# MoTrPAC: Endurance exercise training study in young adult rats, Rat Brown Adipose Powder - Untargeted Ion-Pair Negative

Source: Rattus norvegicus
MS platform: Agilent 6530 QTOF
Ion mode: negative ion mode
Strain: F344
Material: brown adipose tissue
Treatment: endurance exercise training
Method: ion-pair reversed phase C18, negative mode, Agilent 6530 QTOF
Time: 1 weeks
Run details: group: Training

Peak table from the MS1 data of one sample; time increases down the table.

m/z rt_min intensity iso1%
479.015 13.19 2.3e3 -
570.029 13.19 2.2e3 -
903.051 13.19 2.1e3 -
911.041 13.19 2.0e3 -
590.032 13.19 2.0e3 -
425.009 13.19 2.0e3 -
566.029 13.19 2.0e3 -
621.035 13.21 5.0e3 42
609.034 13.21 4.7e3 -
545.027 13.21 4.1e3 56
501.018 13.21 3.3e3 -
473.012 13.21 3.0e3 -
598.038 13.21 2.2e3 -
537.019 13.22 6.1e3 -
549.019 13.22 4.8e3 -
635.035 13.22 4.3e3 -
533.027 13.22 4.0e3 -
541.021 13.22 4.0e3 -
515.019 13.22 3.7e3 -
529.027 13.22 3.6e3 -
833.043 13.22 3.5e3 -
489.010 13.22 3.4e3 -
588.030 13.22 2.2e3 -
658.036 13.22 2.1e3 -
399.004 13.22 2.0e3 -
718.039 13.22 2.0e3 -
487.017 13.24 4.3e3 -
507.020 13.24 3.0e3 -
457.008 13.24 2.7e3 -
596.031 13.24 2.5e3 -
551.025 13.26 5.2e3 38
661.032 13.26 5.1e3 -
561.028 13.26 4.7e3 48
495.016 13.26 4.0e3 -
465.013 13.26 2.8e3 -
666.040 13.26 2.4e3 -
726.045 13.26 2.0e3 -
568.021 13.26 2.0e3 -
599.029 13.27 4.8e3 48
499.018 13.27 3.4e3 -
532.020 13.27 2.2e3 -
897.057 13.27 2.1e3 -
704.044 13.27 2.0e3 -
601.027 13.29 6.9e3 36
639.036 13.29 4.8e3 -
491.013 13.29 3.9e3 -
582.028 13.29 3.3e3 -
463.010 13.29 2.7e3 -
570.023 13.29 2.4e3 -
698.048 13.29 2.3e3 -
591.030 13.31 4.8e3 -
701.041 13.31 4.7e3 -
729.042 13.31 4.3e3 -
497.021 13.31 3.7e3 -
453.009 13.31 2.8e3 -
936.237 13.31 2.7e3 -
584.030 13.31 2.3e3 -
700.050 13.31 2.3e3 -
724.044 13.31 2.3e3 -
546.023 13.31 2.0e3 -
619.026 13.32 6.7e3 -
577.027 13.32 4.5e3 49
511.017 13.32 3.4e3 -
632.025 13.32 2.8e3 -
439.008 13.32 2.6e3 -
873.053 13.32 2.6e3 -
883.059 13.32 2.5e3 -
564.029 13.32 2.3e3 -
914.194 13.32 2.3e3 -
919.046 13.32 2.2e3 -
826.055 13.32 2.0e3 -
569.023 13.34 6.3e3 -
633.029 13.34 6.2e3 -
687.042 13.34 4.4e3 -
575.025 13.34 4.2e3 -
851.051 13.34 3.1e3 -
889.055 13.34 2.4e3 -
652.042 13.34 2.2e3 -
583.029 13.36 6.1e3 -
689.036 13.36 4.8e3 -
559.022 13.36 4.2e3 42
545.021 13.36 3.8e3 -
543.022 13.36 3.8e3 -
845.055 13.36 3.5e3 -
642.043 13.36 3.3e3 -
477.012 13.36 3.0e3 -
726.037 13.36 2.9e3 -
497.012 13.36 2.7e3 -
654.040 13.36 2.7e3 -
600.031 13.36 2.1e3 -
611.030 13.37 5.6e3 -
637.033 13.37 5.5e3 51
721.039 13.37 5.3e3 51
607.033 13.37 4.8e3 -
527.016 13.37 4.1e3 -
827.048 13.37 4.0e3 -
847.056 13.37 3.5e3 -
620.033 13.37 3.3e3 -
471.009 13.37 3.1e3 -
483.013 13.37 3.0e3 -
672.046 13.37 3.0e3 -
507.011 13.37 2.9e3 -
859.050 13.37 2.7e3 -
594.027 13.37 2.7e3 -
588.022 13.37 2.6e3 -
899.059 13.37 2.5e3 43
451.005 13.37 2.4e3 -
457.004 13.37 2.4e3 -
712.035 13.37 2.2e3 -
429.009 13.37 2.0e3 -
578.036 13.37 2.0e3 -
555.015 13.39 5.7e3 -
691.036 13.39 5.3e3 50
565.025 13.39 4.9e3 -
673.034 13.39 4.9e3 -
523.010 13.39 4.4e3 -
825.050 13.39 3.5e3 -
849.054 13.39 3.2e3 -
875.058 13.39 2.9e3 -
752.045 13.39 2.7e3 -
905.058 13.39 2.6e3 -
760.046 13.39 2.4e3 -
895.062 13.39 2.3e3 -
550.015 13.39 2.3e3 -
782.051 13.39 2.1e3 -
407.002 13.39 2.0e3 -
768.048 13.39 2.0e3 -
599.020 13.41 5.8e3 45
643.036 13.41 5.5e3 -
615.030 13.41 5.5e3 -
661.037 13.41 5.3e3 -
579.030 13.41 5.0e3 46
505.015 13.41 5.0e3 -
547.024 13.41 4.8e3 -
567.019 13.41 4.6e3 -
795.044 13.41 4.3e3 -
571.022 13.41 4.2e3 -
531.020 13.41 4.1e3 -
485.011 13.41 4.1e3 -
539.019 13.41 4.0e3 -
521.012 13.41 3.7e3 -
509.014 13.41 3.4e3 -
525.019 13.41 3.3e3 -
437.005 13.41 3.0e3 -
881.052 13.41 2.5e3 -
576.026 13.41 2.5e3 -
469.010 13.41 2.4e3 -
566.021 13.41 2.4e3 -
788.052 13.41 2.3e3 -
907.061 13.41 2.2e3 -
887.057 13.41 2.2e3 -
581.023 13.42 5.9e3 -
593.030 13.42 5.2e3 -
641.035 13.42 4.8e3 -
685.036 13.42 4.4e3 -
573.018 13.42 4.4e3 -
837.054 13.42 3.7e3 -
863.052 13.42 2.8e3 -
612.033 13.42 2.7e3 -
678.033 13.42 2.7e3 -
475.009 13.42 2.6e3 -
700.041 13.42 2.6e3 -
419.003 13.42 2.5e3 -
433.006 13.42 2.5e3 -
592.032 13.42 2.4e3 -
579.023 13.44 5.9e3 -
835.052 13.44 3.8e3 -
869.059 13.44 3.5e3 -
716.044 13.44 3.4e3 -
650.030 13.44 2.7e3 -
449.150 13.44 2.4e3 -
622.033 13.44 2.3e3 -
447.010 13.44 1.9e3 -
514.285 13.46 7.5e3 -
458.240 13.46 5.0e3 -
653.038 13.46 4.9e3 -
801.048 13.46 4.0e3 -
529.018 13.46 3.4e3 35
646.036 13.46 3.3e3 -
857.052 13.46 3.0e3 -
879.059 13.46 2.7e3 -
608.031 13.46 2.6e3 -
808.050 13.46 2.2e3 -
806.046 13.46 2.0e3 -
604.033 13.46 1.9e3 -
677.033 13.47 6.6e3 -
741.040 13.47 6.1e3 -
555.353 13.47 5.9e3 -
729.038 13.47 5.5e3 -
765.042 13.47 5.2e3 -
671.039 13.47 4.8e3 -
617.024 13.47 4.7e3 -
791.044 13.47 4.7e3 -
717.041 13.47 4.4e3 -
843.054 13.47 3.5e3 -
892.211 13.47 3.4e3 -
634.034 13.47 3.3e3 -
628.034 13.47 3.3e3 -
632.028 13.47 3.2e3 -
491.007 13.47 2.9e3 -
744.049 13.47 2.8e3 -
638.027 13.47 2.7e3 -
877.062 13.47 2.6e3 -
651.031 13.49 6.3e3 48
757.041 13.49 5.5e3 -
675.036 13.49 5.3e3 -
761.043 13.49 5.3e3 -
711.034 13.49 5.2e3 -
725.037 13.49 5.2e3 -
767.045 13.49 4.5e3 -
533.018 13.49 4.3e3 -
656.045 13.49 3.3e3 -
509.007 13.49 3.2e3 -
670.042 13.49 3.2e3 -
746.043 13.49 3.1e3 -
722.039 13.49 3.0e3 -
610.038 13.49 2.7e3 -
485.006 13.49 2.4e3 -
594.034 13.49 2.4e3 -
909.058 13.49 2.3e3 -
592.020 13.49 2.2e3 -
316.921 13.51 8.4e3 -
587.021 13.51 6.2e3 -
693.036 13.51 6.0e3 -
613.026 13.51 6.0e3 -
737.041 13.51 5.6e3 59
723.040 13.51 5.5e3 -
699.033 13.51 5.3e3 -
629.034 13.51 5.1e3 65
775.043 13.51 5.1e3 -
603.020 13.51 4.4e3 -
799.047 13.51 4.3e3 -
809.046 13.51 4.2e3 -
819.047 13.51 4.0e3 -
815.051 13.51 4.0e3 -
817.047 13.51 3.8e3 -
825.054 13.51 3.6e3 -
849.060 13.51 3.2e3 -
483.006 13.51 3.1e3 -
865.055 13.51 2.9e3 -
501.009 13.51 2.9e3 46
487.005 13.51 2.8e3 -
826.038 13.51 2.6e3 -
891.061 13.51 2.4e3 -
683.033 13.52 6.1e3 -
697.037 13.52 5.8e3 -
657.034 13.52 5.6e3 55
777.040 13.52 5.3e3 -
751.040 13.52 5.2e3 -
663.029 13.52 5.1e3 -
703.038 13.52 5.0e3 -
735.041 13.52 4.9e3 54
783.053 13.52 4.8e3 57
625.031 13.52 4.8e3 -
589.028 13.52 4.6e3 -
551.020 13.52 4.5e3 58
635.025 13.52 4.4e3 -
595.020 13.52 4.2e3 -
831.060 13.52 3.5e3 -
841.050 13.52 3.4e3 -
666.032 13.52 2.8e3 -
786.055 13.52 2.7e3 -
463.002 13.52 2.7e3 -
780.049 13.52 2.6e3 -
881.065 13.52 2.2e3 -
701.031 13.54 6.2e3 -
727.034 13.54 6.1e3 -
669.029 13.54 5.9e3 -
759.040 13.54 5.8e3 -
719.036 13.54 5.6e3 -
605.015 13.54 5.6e3 -
705.037 13.54 5.5e3 55
755.043 13.54 5.2e3 62
679.036 13.54 5.2e3 59
805.049 13.54 4.7e3 -
823.048 13.54 4.4e3 -
621.026 13.54 4.4e3 -
591.021 13.54 4.4e3 -
817.055 13.54 4.2e3 -
821.047 13.54 4.0e3 -
829.055 13.54 3.8e3 -
662.037 13.54 3.4e3 -
644.037 13.54 3.2e3 -
722.045 13.54 3.2e3 -
748.049 13.54 3.1e3 -
867.054 13.54 3.0e3 -
766.053 13.54 3.0e3 -
851.063 13.54 3.0e3 62
672.041 13.54 2.9e3 -
624.032 13.54 2.8e3 -
618.024 13.54 2.6e3 -
857.062 13.54 2.5e3 -
848.061 13.54 2.5e3 -
481.010 13.54 2.3e3 -
582.021 13.54 2.1e3 -
715.038 13.56 6.3e3 -
645.030 13.56 6.3e3 -
733.038 13.56 6.1e3 -
665.034 13.56 5.9e3 53
631.025 13.56 5.5e3 -
655.035 13.56 5.2e3 -
807.048 13.56 4.0e3 59
541.008 13.56 3.5e3 -
614.031 13.56 3.4e3 -
678.041 13.56 3.3e3 -
557.019 13.56 3.3e3 -
839.050 13.56 3.2e3 -
770.049 13.56 3.1e3 -
640.038 13.56 3.0e3 -
768.051 13.56 3.0e3 -
859.063 13.56 2.7e3 -
861.057 13.56 2.7e3 -
871.063 13.56 2.6e3 -
718.053 13.56 2.5e3 -
810.051 13.56 2.4e3 -
568.017 13.56 2.2e3 -
828.056 13.56 2.0e3 -
1166.697 13.57 6.4e3 -
637.021 13.57 6.0e3 -
771.045 13.57 5.6e3 -
745.036 13.57 5.3e3 -
779.047 13.57 5.3e3 -
711.041 13.57 5.2e3 61
731.036 13.57 4.8e3 54
833.053 13.57 3.6e3 -
545.013 13.57 3.6e3 -
684.040 13.57 3.1e3 -
730.045 13.57 3.1e3 -
674.044 13.57 3.0e3 -
762.045 13.57 3.0e3 -
792.045 13.57 2.6e3 -
836.056 13.57 2.5e3 -
824.062 13.57 2.1e3 -
887.069 13.57 2.1e3 -
431.003 13.57 2.1e3 -
580.024 13.57 2.0e3 -
576.020 13.57 2.0e3 -
606.026 13.57 2.0e3 -
435.000 13.57 2.0e3 -
743.039 13.59 5.7e3 -
747.042 13.59 5.7e3 -
787.046 13.59 5.6e3 -
739.041 13.59 5.2e3 -
773.044 13.59 5.1e3 -
643.026 13.59 4.8e3 -
653.024 13.59 4.4e3 -
797.049 13.59 4.4e3 62
781.046 13.59 4.2e3 -
811.050 13.59 4.0e3 56
726.046 13.59 3.5e3 -
686.042 13.59 3.4e3 -
760.047 13.59 3.3e3 -
698.035 13.59 3.2e3 -
855.057 13.59 3.1e3 -
510.130 13.59 3.1e3 -
654.043 13.59 2.9e3 -
532.111 13.59 2.8e3 -
598.032 13.59 2.7e3 -
887.055 13.59 2.2e3 89
477.006 13.59 2.1e3 -
398.995 13.59 2.1e3 -
416.276 13.59 2.0e3 -
919.043 13.59 2.0e3 -
447.134 13.61 8.0e3 -
789.046 13.61 5.4e3 -
753.044 13.61 5.3e3 -
647.032 13.61 5.3e3 60
769.045 13.61 5.2e3 -
675.031 13.61 4.8e3 66
749.044 13.61 4.5e3 59
793.047 13.61 4.4e3 64
670.034 13.61 3.5e3 -
626.034 13.61 3.5e3 -
702.052 13.61 3.5e3 -
668.039 13.61 3.3e3 -
688.037 13.61 3.3e3 -
694.041 13.61 3.3e3 -
664.033 13.61 3.2e3 -
742.045 13.61 3.2e3 -
734.047 13.61 3.2e3 -
718.040 13.61 3.1e3 -
617.084 13.61 2.9e3 -
822.053 13.61 2.5e3 -
800.059 13.61 2.4e3 -
838.053 13.61 2.4e3 -
664.354 13.61 2.2e3 -
564.023 13.61 2.2e3 -
820.768 13.61 2.2e3 -
439.002 13.61 2.2e3 -
586.013 13.61 2.0e3 -
709.036 13.62 5.7e3 53
763.038 13.62 4.9e3 -
785.047 13.62 4.5e3 -
803.047 13.62 4.2e3 -
690.043 13.62 3.6e3 -
720.045 13.62 3.1e3 -
778.047 13.62 2.7e3 -
852.055 13.62 2.4e3 -
604.015 13.62 2.1e3 -
696.381 13.62 2.0e3 -
